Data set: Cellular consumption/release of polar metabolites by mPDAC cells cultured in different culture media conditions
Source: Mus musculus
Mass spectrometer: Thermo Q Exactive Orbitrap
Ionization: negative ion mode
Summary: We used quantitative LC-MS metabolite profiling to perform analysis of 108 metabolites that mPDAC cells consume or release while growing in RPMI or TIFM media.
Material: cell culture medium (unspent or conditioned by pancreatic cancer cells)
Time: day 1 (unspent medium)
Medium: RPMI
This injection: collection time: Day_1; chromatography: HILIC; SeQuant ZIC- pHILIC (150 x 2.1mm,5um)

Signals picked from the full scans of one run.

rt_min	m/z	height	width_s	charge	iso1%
7.25	192.244	2.0e4	50	-	-
7.25	109.794	1.8e4	118	-	-
7.26	115.004	2.5e4	14	-	-
7.26	366.987	2.4e4	26	-	-
7.28	303.003	2.0e5	32	-	-
7.28	196.905	9.1e4	75	-	-
7.28	143.917	7.4e4	40	-	-
7.28	365.138	4.6e4	14	-	-
7.28	133.069	3.7e4	7	-	-
7.28	865.186	2.6e4	13	-	-
7.30	384.998	1.5e5	34	1	18
7.30	196.024	7.1e4	14	-	-
7.30	107.016	2.2e4	22	-	-
7.30	340.985	2.0e4	11	-	-
7.35	100.005	2.0e4	67	-	-
7.35	276.111	1.9e4	7	-	-
7.37	84.991	1.8e5	20	-	-
7.37	194.097	6.4e4	11	-	-
7.37	187.074	5.9e4	10	-	-
7.37	163.083	5.5e4	14	-	-
7.37	141.987	4.8e4	23	-	-
7.37	190.956	4.8e4	20	-	-
7.37	80.975	2.9e4	24	-	-
7.37	248.080	2.9e4	13	-	-
7.37	200.954	2.7e4	16	-	-
7.37	296.943	2.7e4	18	-	-
7.37	230.968	2.6e4	23	-	-
7.37	119.036	2.3e4	20	-	-
7.37	202.670	2.1e4	7	-	-
7.37	170.084	1.9e4	13	-	-
7.37	93.997	1.9e4	5	-	-
7.39	88.005	1.6e5	25	-	-
7.39	112.986	1.1e5	13	-	-
7.39	121.005	3.0e4	7	-	-
7.39	152.979	2.9e4	14	-	-
7.39	137.941	2.8e4	34	-	-
7.39	244.961	2.6e4	24	-	-
7.39	118.967	2.5e4	13	-	-
7.39	116.026	1.8e4	11	-	-
7.41	146.047	1.1e5	11	-	-
